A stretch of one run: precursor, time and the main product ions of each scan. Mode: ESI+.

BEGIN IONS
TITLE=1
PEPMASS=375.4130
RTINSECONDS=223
135.0798 40
140.9931 36
145.0951 36
151.0698 35
155.0879 48
169.0991 65
175.0761 36
184.1131 37
190.0988 36
193.0784 40
195.1033 65
197.1325 39
198.1060 40
199.0227 40
199.0648 36
211.1133 100
212.1254 36
229.0685 51
231.1327 38
234.1306 40
239.1466 36
241.0672 39
241.1568 56
245.1556 57
253.1885 38
269.1237 42
271.1696 65
275.0728 88
275.2023 56
279.1802 45
281.1115 40
281.1894 71
287.0971 37
297.1482 43
337.2011 40
373.2041 67
END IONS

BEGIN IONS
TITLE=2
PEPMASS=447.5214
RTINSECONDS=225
135.0011 17
140.9907 23
144.0999 19
151.0013 21
152.9856 20
195.1016 30
206.9904 18
208.0393 18
225.1379 18
232.0348 18
248.1331 17
249.1558 17
259.0820 19
274.0679 26
275.2003 19
281.1048 27
281.1819 100
282.1397 27
283.1900 22
283.2336 24
293.1526 25
298.1194 20
301.1707 20
303.1996 29
311.1190 17
334.2004 20
351.2264 18
354.2043 25
365.2143 21
372.1398 18
391.1004 18
393.1885 18
408.1211 17
418.1210 18
444.2433 17
445.2518 45
END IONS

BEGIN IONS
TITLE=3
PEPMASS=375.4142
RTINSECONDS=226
93.0708 48
131.0940 46
135.1191 41
151.0747 54
169.1083 83
171.0780 42
183.1217 53
193.0784 59
195.0322 41
195.1295 40
205.1180 44
211.1102 69
211.1616 50
213.1285 40
223.1102 92
223.1483 42
224.1093 49
225.1239 63
229.1588 52
230.1602 70
234.1429 40
241.1722 49
247.1689 48
253.1906 82
254.1977 41
266.1605 56
271.1635 53
279.1570 41
281.1882 64
295.1865 73
296.1613 48
299.1544 54
299.1991 45
341.2060 46
373.1970 100
373.2769 47
END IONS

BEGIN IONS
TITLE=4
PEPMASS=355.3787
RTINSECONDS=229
125.0248 13
143.0860 13
158.9627 13
166.0662 13
179.1431 12
180.1457 13
195.1480 13
197.1294 14
197.8895 14
207.0978 100
209.1072 12
213.1339 12
226.1051 13
235.1047 14
244.7465 14
254.8997 13
259.1287 21
267.1280 29
275.1626 13
277.1533 17
283.1197 14
285.1088 15
285.1330 21
286.1426 18
294.1571 13
295.1620 33
297.1456 33
298.1497 29
298.2039 13
312.1660 25
316.1665 13
325.1008 13
335.1640 14
336.2307 31
337.1825 12
353.2284 65
END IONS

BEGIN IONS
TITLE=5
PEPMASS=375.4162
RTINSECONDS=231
117.0678 23
121.0599 23
131.0901 23
137.1330 27
137.1702 25
159.0753 29
161.0941 26
173.1216 24
179.1507 35
183.1188 26
189.0868 25
193.0905 24
204.9932 34
215.1102 29
216.9290 24
217.0865 23
226.1646 24
249.1511 26
257.1913 38
260.1350 29
263.1632 33
266.1765 30
277.1643 27
277.2157 23
279.1684 45
289.1485 36
295.1893 100
299.1662 28
301.1605 36
307.2211 24
314.1070 31
315.0562 30
336.1841 34
337.0857 29
357.1929 23
373.2217 39
END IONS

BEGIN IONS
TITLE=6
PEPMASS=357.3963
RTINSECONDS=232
130.0762 25
137.0980 51
139.0876 25
139.1117 31
147.0756 21
153.0880 29
163.1103 26
173.0576 21
178.0633 22
181.0544 28
181.1026 25
197.1342 32
204.1168 22
226.1227 25
231.0646 24
232.1001 28
251.1776 24
253.1901 22
259.1245 62
262.9631 25
273.1448 25
274.8539 23
279.1544 60
282.0812 28
288.9218 24
293.1473 22
294.1633 28
299.2030 61
304.6660 22
322.9158 32
325.9832 29
336.1367 24
337.2391 22
355.1275 23
355.1886 100
355.2625 25
END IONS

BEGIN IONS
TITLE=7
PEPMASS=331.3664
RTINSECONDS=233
107.0478 13
109.0683 13
109.1016 16
117.0506 18
135.0003 14
135.0789 13
145.0990 14
160.1083 13
169.0945 17
176.0830 14
179.0629 14
182.0811 13
185.1354 13
192.9417 13
194.1096 13
196.0213 16
206.0542 18
215.0927 14
215.1440 14
220.1376 14
223.1974 13
229.0037 14
231.1342 13
235.1683 14
238.1800 16
251.1989 15
254.1121 16
260.1093 14
289.1011 24
290.0016 16
297.1805 13
299.2006 14
313.1176 22
315.2045 14
329.1697 100
329.2158 16
END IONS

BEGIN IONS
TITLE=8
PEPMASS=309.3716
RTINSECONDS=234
51.9765 12
91.0525 11
97.0581 11
105.0727 13
111.0773 12
125.0937 11
126.0955 13
126.1670 11
131.0810 13
132.1034 11
133.1023 12
137.0561 11
145.0993 10
147.0814 17
148.1173 11
159.0803 12
163.0773 14
163.1179 11
165.1314 13
171.1051 19
173.1335 19
181.0811 11
187.1113 12
189.1162 14
217.0902 12
223.1293 22
231.1312 12
275.1937 12
281.1430 11
288.0872 12
289.1783 15
291.0834 13
291.1614 11
291.1933 100
292.1992 41
295.1947 12
END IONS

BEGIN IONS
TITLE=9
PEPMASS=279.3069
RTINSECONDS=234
91.0564 44
121.0578 29
140.0231 35
146.9720 31
147.0733 29
163.9627 33
171.0874 47
176.1518 28
177.0852 26
177.1328 42
190.0977 29
190.2404 34
193.0800 31
195.1395 33
201.0419 29
203.1007 51
212.1329 31
219.1383 32
220.9325 38
226.1079 35
237.1037 92
239.1559 26
240.0599 34
240.0815 33
246.1863 30
249.1136 33
257.0639 34
258.9653 42
260.1320 26
261.2219 39
262.2256 43
263.1602 32
271.0644 31
277.1591 100
277.1693 66
277.2209 28
END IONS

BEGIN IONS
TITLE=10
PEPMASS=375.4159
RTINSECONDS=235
95.1023 29
109.0995 26
113.0941 27
139.1088 26
155.0587 27
155.1058 31
159.1181 30
164.1080 25
173.0996 29
173.1179 37
173.1362 40
174.1140 26
187.1087 32
187.1487 29
193.1215 25
195.0970 100
197.1288 26
215.1046 27
231.1344 25
235.2112 31
295.1676 30
298.1453 31
299.1974 28
301.1621 34
309.1623 27
313.1789 46
315.1518 26
317.2071 25
327.1987 27
339.2481 25
340.1978 27
343.1508 28
347.1685 35
360.2373 32
373.2041 34
373.2304 55
END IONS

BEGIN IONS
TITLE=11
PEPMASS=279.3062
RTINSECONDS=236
109.0626 83
121.0972 90
141.1346 62
147.0787 72
162.9688 72
165.1297 100
167.1761 62
173.0270 86
173.1369 81
178.9998 60
188.9154 69
193.0946 60
197.9769 79
201.0455 74
207.0645 72
218.0890 91
219.1362 62
221.1316 76
222.1238 62
222.9340 88
236.1957 62
237.1031 69
239.0570 67
240.0177 83
249.2089 66
253.2135 86
258.0835 76
260.1170 76
261.1845 79
264.1788 62
277.1358 79
277.1620 57
277.2155 64
END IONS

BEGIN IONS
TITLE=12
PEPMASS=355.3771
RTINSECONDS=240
95.0854 68
104.0867 62
107.0877 78
111.0414 64
121.0979 62
125.0974 58
132.9425 70
143.0772 58
159.1140 100
163.0987 58
165.0891 70
166.9681 74
169.1012 80
171.1196 86
175.1483 64
180.9405 95
181.1187 61
181.1573 77
203.1416 65
207.1365 58
223.1008 61
230.9150 59
235.1516 73
251.1792 58
270.0842 65
273.0907 59
276.1634 84
292.2065 70
293.1697 62
294.2028 68
295.2274 68
296.1853 91
298.1539 70
317.2195 80
340.0787 62
353.1776 73
END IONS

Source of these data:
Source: Cyanobacteria
Acquired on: maXis
Preparation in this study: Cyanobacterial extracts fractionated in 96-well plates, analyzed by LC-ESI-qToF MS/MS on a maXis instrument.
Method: LC-ESI-qToF MS/MS, maXis
Study: Cyanobacteria
